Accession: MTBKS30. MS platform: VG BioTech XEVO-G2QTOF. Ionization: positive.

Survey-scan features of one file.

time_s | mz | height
50 | 466.723 | 7.8e2
50 | 601.769 | 7.0e2
50 | 886.533 | 6.9e2
50 | 634.642 | 6.6e2
50 | 1132.443 | 4.5e2
50 | 970.487 | 4.5e2
50 | 1304.354 | 4.3e2
50 | 800.565 | 6.4e2
50 | 298.798 | 4.6e2
50 | 632.651 | 1.3e3
50 | 349.884 | 9.1e2
50 | 517.807 | 5.4e2
50 | 550.691 | 4.7e2
50 | 474.869 | 4.7e2
50 | 390.910 | 1.2e3
50 | 331.874 | 9.5e2
50 | 265.923 | 9.2e2
50 | 383.076 | 8.0e2
50 | 466.728 | 6.1e2
50 | 292.934 | 5.3e2
50 | 642.799 | 4.6e2
50 | 306.950 | 1.3e3
50 | 236.080 | 1.2e3
50 | 214.047 | 5.8e2
50 | 532.709 | 5.6e2
51 | 211.083 | 7.7e2
51 | 280.816 | 7.2e2
51 | 165.966 | 5.0e2
51 | 282.815 | 4.8e2
51 | 247.914 | 1.3e3
51 | 112.896 | 8.4e2
51 | 195.978 | 4.3e2
51 | 222.028 | 6.1e2
51 | 114.893 | 5.1e2
51 | 321.845 | 4.7e2
51 | 209.956 | 1.2e3
51 | 421.792 | 7.7e2
51 | 198.123 | 7.3e2
51 | 386.725 | 7.4e2
51 | 171.017 | 6.3e2
51 | 167.021 | 1.3e3
51 | 175.118 | 9.9e2
51 | 383.839 | 5.8e2
51 | 304.146 | 1.3e3
51 | 383.079 | 1.2e3
51 | 133.060 | 7.1e2
51 | 231.131 | 7.6e2
51 | 261.927 | 5.7e2
51 | 88.039 | 5.0e2
51 | 298.991 | 4.6e2
51 | 286.140 | 4.5e2
51 | 312.808 | 4.3e2
52 | 309.059 | 1.1e3
52 | 116.034 | 7.6e2
52 | 106.049 | 7.2e2
52 | 206.101 | 4.6e2
52 | 373.035 | 4.3e2
52 | 120.065 | 1.2e3
52 | 142.086 | 7.5e2
52 | 383.090 | 7.2e2
52 | 176.884 | 4.8e2
52 | 184.073 | 1.3e3
52 | 517.002 | 5.5e2
52 | 557.117 | 4.4e2
52 | 490.173 | 4.3e2
52 | 279.049 | 1.1e3
52 | 231.135 | 7.3e2
52 | 81.033 | 6.8e2
52 | 214.057 | 5.1e2
52 | 223.973 | 7.3e2
52 | 132.113 | 9.4e2
52 | 291.129 | 5.2e2
52 | 490.188 | 4.4e2
52 | 258.110 | 1.3e3
52 | 109.028 | 1.1e3
52 | 181.070 | 8.5e2
52 | 394.983 | 7.3e2
52 | 115.087 | 1.3e3
52 | 186.016 | 1.0e3
52 | 98.060 | 9.3e2
52 | 163.059 | 5.3e2
53 | 176.099 | 9.9e2
53 | 222.021 | 6.5e2
53 | 335.076 | 4.5e2
53 | 383.070 | 4.3e2
53 | 249.036 | 4.4e2
53 | 357.025 | 1.3e3
53 | 176.102 | 1.1e3
53 | 134.081 | 8.1e2
53 | 490.179 | 6.6e2
53 | 190.107 | 4.6e2
53 | 181.069 | 4.4e2
54 | 149.061 | 7.8e2
54 | 279.048 | 6.3e2
54 | 222.018 | 4.7e2
54 | 285.011 | 4.9e2
54 | 247.060 | 1.2e3
54 | 285.015 | 5.9e2
54 | 176.099 | 7.4e2
54 | 722.238 | 4.3e2
54 | 131.054 | 4.8e2
54 | 149.044 | 4.7e2
55 | 247.057 | 1.3e3
55 | 249.038 | 9.8e2
55 | 173.020 | 5.1e2
55 | 383.086 | 1.4e3
55 | 302.027 | 7.3e2
55 | 517.007 | 4.9e2
55 | 70.065 | 1.1e3
55 | 149.064 | 6.7e2
56 | 98.984 | 8.2e2
56 | 153.075 | 7.2e2
56 | 97.030 | 6.0e2
56 | 69.035 | 5.0e2
56 | 175.059 | 4.8e2
56 | 476.162 | 9.6e2
56 | 166.086 | 9.3e2
56 | 186.076 | 7.3e2
56 | 157.014 | 5.4e2
56 | 441.097 | 4.6e2
56 | 652.230 | 7.7e2
56 | 279.046 | 6.1e2
56 | 135.065 | 5.2e2
56 | 247.061 | 1.2e3
56 | 147.066 | 1.2e3
56 | 189.038 | 7.8e2
56 | 252.090 | 7.6e2
56 | 294.006 | 5.1e2
56 | 545.134 | 4.9e2
56 | 171.112 | 4.6e2
56 | 187.108 | 1.1e3
56 | 705.190 | 9.2e2
56 | 465.200 | 6.1e2
56 | 326.119 | 5.2e2
56 | 161.093 | 5.2e2
56 | 230.155 | 4.3e2
56 | 117.055 | 7.2e2
56 | 652.221 | 6.5e2
56 | 259.082 | 5.5e2
56 | 264.072 | 4.5e2
56 | 466.217 | 4.3e2
57 | 199.063 | 1.2e3
57 | 487.168 | 4.8e2
57 | 287.087 | 4.7e2
57 | 217.119 | 4.5e2
57 | 225.018 | 4.6e2
57 | 83.049 | 4.5e2
57 | 236.149 | 1.0e3
57 | 544.136 | 1.0e3
57 | 205.119 | 5.4e2
57 | 545.131 | 5.4e2
57 | 131.126 | 5.4e2
57 | 168.065 | 4.5e2
57 | 272.112 | 4.4e2
57 | 251.139 | 1.4e3
57 | 128.041 | 8.9e2
57 | 128.106 | 8.6e2
57 | 188.127 | 7.9e2
57 | 363.068 | 7.2e2
57 | 241.074 | 6.9e2
57 | 465.208 | 1.4e3
57 | 289.093 | 1.2e3
57 | 256.082 | 1.1e3
57 | 558.088 | 1.0e3
57 | 271.086 | 6.0e2
57 | 900.204 | 5.7e2
57 | 137.080 | 5.3e2
57 | 69.033 | 1.4e3
57 | 109.028 | 1.2e3
57 | 541.141 | 8.9e2
57 | 361.133 | 7.4e2
57 | 505.178 | 7.1e2
57 | 143.034 | 6.9e2
57 | 95.048 | 6.7e2
57 | 652.234 | 5.1e2
57 | 397.043 | 4.7e2
57 | 350.143 | 4.6e2
57 | 181.052 | 1.2e3
57 | 269.150 | 1.0e3
57 | 271.081 | 7.8e2
57 | 441.101 | 5.6e2
57 | 299.129 | 5.4e2
57 | 117.053 | 4.7e2
57 | 204.121 | 4.6e2
57 | 99.044 | 1.1e3
57 | 525.165 | 8.0e2
57 | 101.059 | 8.0e2
57 | 414.045 | 6.0e2
57 | 174.112 | 4.9e2
58 | 206.102 | 1.2e3
58 | 275.070 | 9.0e2
58 | 279.049 | 7.3e2
58 | 200.164 | 6.4e2
58 | 261.040 | 1.1e3
58 | 146.092 | 7.4e2
58 | 137.059 | 6.1e2
58 | 299.132 | 6.0e2
58 | 351.068 | 9.3e2
58 | 182.079 | 6.9e2
58 | 253.071 | 4.6e2
58 | 146.050 | 4.5e2
58 | 241.154 | 1.4e3
58 | 738.151 | 1.1e3
58 | 525.172 | 9.5e2
58 | 130.086 | 9.3e2
58 | 545.136 | 6.8e2
58 | 686.270 | 5.4e2
58 | 659.177 | 5.0e2
58 | 664.114 | 4.9e2
58 | 723.196 | 4.7e2
58 | 154.086 | 6.9e2
58 | 146.117 | 6.5e2
58 | 183.068 | 4.9e2
58 | 525.666 | 4.3e2
58 | 576.100 | 9.1e2
58 | 364.235 | 4.4e2
58 | 335.074 | 1.3e3
58 | 157.013 | 7.2e2
58 | 150.077 | 5.4e2
58 | 101.060 | 4.7e2
58 | 307.075 | 4.5e2
58 | 128.070 | 7.6e2
58 | 837.122 | 5.1e2
58 | 558.081 | 8.4e2
58 | 306.004 | 6.0e2
59 | 354.108 | 8.5e2
59 | 171.028 | 4.3e2
59 | 364.230 | 6.8e2
59 | 256.073 | 4.4e2
59 | 460.192 | 7.4e2
59 | 352.140 | 9.1e2
59 | 202.143 | 5.6e2
59 | 289.084 | 5.2e2
59 | 476.159 | 4.5e2
59 | 241.070 | 4.5e2
59 | 189.039 | 1.2e3
59 | 490.181 | 6.9e2
59 | 72.080 | 5.2e2
59 | 133.048 | 4.4e2
59 | 277.033 | 9.1e2
59 | 307.081 | 7.3e2
59 | 364.234 | 6.3e2
59 | 738.163 | 5.6e2
59 | 344.095 | 5.1e2
59 | 664.125 | 5.4e2
60 | 289.098 | 4.6e2
60 | 199.151 | 4.8e2
60 | 344.090 | 6.9e2
60 | 344.129 | 4.5e2
60 | 182.083 | 5.1e2
60 | 332.135 | 8.5e2
60 | 306.008 | 4.3e2
60 | 261.034 | 7.1e2
61 | 738.160 | 4.5e2
61 | 405.009 | 7.1e2
61 | 325.110 | 9.2e2
61 | 261.037 | 7.6e2
61 | 206.099 | 5.2e2
61 | 463.061 | 6.5e2
61 | 174.042 | 5.0e2
62 | 325.116 | 5.1e2
62 | 463.062 | 6.7e2
62 | 205.953 | 5.7e2
62 | 189.039 | 8.3e2
62 | 229.157 | 4.5e2
63 | 206.102 | 4.8e2
63 | 495.012 | 5.1e2
63 | 172.059 | 4.3e2
66 | 205.951 | 1.2e3
66 | 321.963 | 5.2e2
66 | 202.951 | 4.9e2
67 | 285.908 | 4.6e2
67 | 188.092 | 6.5e2
67 | 127.037 | 5.4e2
68 | 277.939 | 4.4e2
68 | 175.022 | 4.3e2
69 | 335.978 | 1.1e3
69 | 277.935 | 5.5e2
69 | 202.957 | 5.0e2
69 | 118.088 | 5.1e2
69 | 263.960 | 4.3e2
69 | 277.975 | 5.4e2
69 | 381.084 | 6.1e2
69 | 158.961 | 5.3e2
70 | 202.952 | 5.8e2
70 | 230.990 | 6.5e2
70 | 263.016 | 4.7e2
70 | 198.147 | 7.7e2
70 | 158.961 | 5.8e2
70 | 130.966 | 5.1e2
71 | 335.941 | 5.9e2
71 | 381.084 | 5.3e2
71 | 148.060 | 4.8e2
71 | 230.993 | 5.7e2
71 | 335.980 | 6.8e2
71 | 438.984 | 4.7e2
72 | 381.078 | 6.2e2
72 | 175.027 | 5.3e2
72 | 174.075 | 1.2e3
72 | 256.083 | 5.6e2
72 | 175.023 | 8.6e2
73 | 118.086 | 1.3e3
73 | 128.070 | 6.0e2
73 | 141.959 | 5.4e2
73 | 189.042 | 4.2e2
73 | 230.988 | 7.4e2
73 | 263.955 | 1.1e3
73 | 256.081 | 7.6e2
73 | 230.990 | 8.5e2
74 | 124.039 | 1.0e3
74 | 335.942 | 6.2e2
74 | 189.038 | 5.4e2
74 | 381.081 | 4.6e2
75 | 130.086 | 7.2e2
75 | 146.118 | 4.8e2
75 | 146.092 | 5.4e2
75 | 291.951 | 4.9e2
75 | 437.983 | 4.4e2
76 | 263.957 | 7.8e2
76 | 438.975 | 5.0e2
77 | 133.141 | 7.1e2
77 | 128.106 | 9.7e2
77 | 160.060 | 1.4e3
77 | 160.097 | 1.3e3
78 | 437.978 | 8.4e2
78 | 337.097 | 4.6e2
78 | 337.088 | 6.2e2
78 | 381.078 | 4.3e2
78 | 220.118 | 4.6e2
79 | 263.956 | 7.3e2
79 | 127.037 | 4.3e2
79 | 189.040 | 5.1e2
79 | 307.080 | 4.9e2
79 | 437.974 | 9.8e2
80 | 141.958 | 6.9e2
80 | 335.072 | 7.4e2
80 | 188.127 | 4.7e2
81 | 438.983 | 4.5e2
81 | 344.134 | 1.2e3
81 | 182.081 | 1.2e3
82 | 145.051 | 4.4e2
83 | 169.035 | 5.2e2
83 | 201.956 | 8.9e2
83 | 438.985 | 5.1e2
83 | 344.128 | 5.0e2
84 | 335.939 | 4.9e2
84 | 153.040 | 4.3e2
84 | 127.040 | 4.5e2
85 | 438.978 | 7.6e2
85 | 335.942 | 6.0e2
85 | 229.154 | 8.7e2
85 | 158.961 | 6.0e2
85 | 130.020 | 4.5e2
86 | 465.210 | 6.5e2
86 | 137.059 | 9.5e2
86 | 181.052 | 4.5e2
86 | 229.156 | 7.9e2
86 | 409.019 | 4.4e2
87 | 409.025 | 4.7e2
87 | 269.152 | 6.1e2
87 | 154.086 | 4.7e2
87 | 229.154 | 5.8e2
87 | 230.991 | 5.5e2
87 | 198.149 | 1.0e3
88 | 438.977 | 9.1e2
88 | 138.090 | 5.4e2
88 | 188.090 | 4.3e2
88 | 230.986 | 5.8e2
88 | 263.956 | 9.2e2
88 | 335.941 | 6.7e2
88 | 407.026 | 4.3e2
89 | 291.953 | 5.7e2
89 | 230.987 | 4.8e2
89 | 164.071 | 4.8e2
89 | 130.021 | 6.0e2
90 | 407.032 | 4.5e2
90 | 201.956 | 9.2e2
90 | 175.023 | 1.2e3
90 | 230.991 | 9.3e2
90 | 144.102 | 5.2e2
90 | 438.980 | 1.3e3
90 | 409.019 | 7.9e2
90 | 407.037 | 5.6e2
90 | 188.091 | 5.3e2
90 | 394.992 | 4.5e2
90 | 394.985 | 7.4e2
90 | 130.019 | 5.5e2
90 | 291.948 | 5.2e2
91 | 407.029 | 5.1e2
91 | 140.006 | 5.1e2
91 | 335.938 | 4.6e2
91 | 241.155 | 4.6e2
92 | 229.155 | 5.7e2
92 | 291.952 | 5.9e2
93 | 130.049 | 9.0e2
93 | 200.164 | 4.8e2
93 | 229.156 | 4.4e2
93 | 175.024 | 6.4e2
94 | 182.081 | 6.1e2
94 | 251.139 | 5.8e2
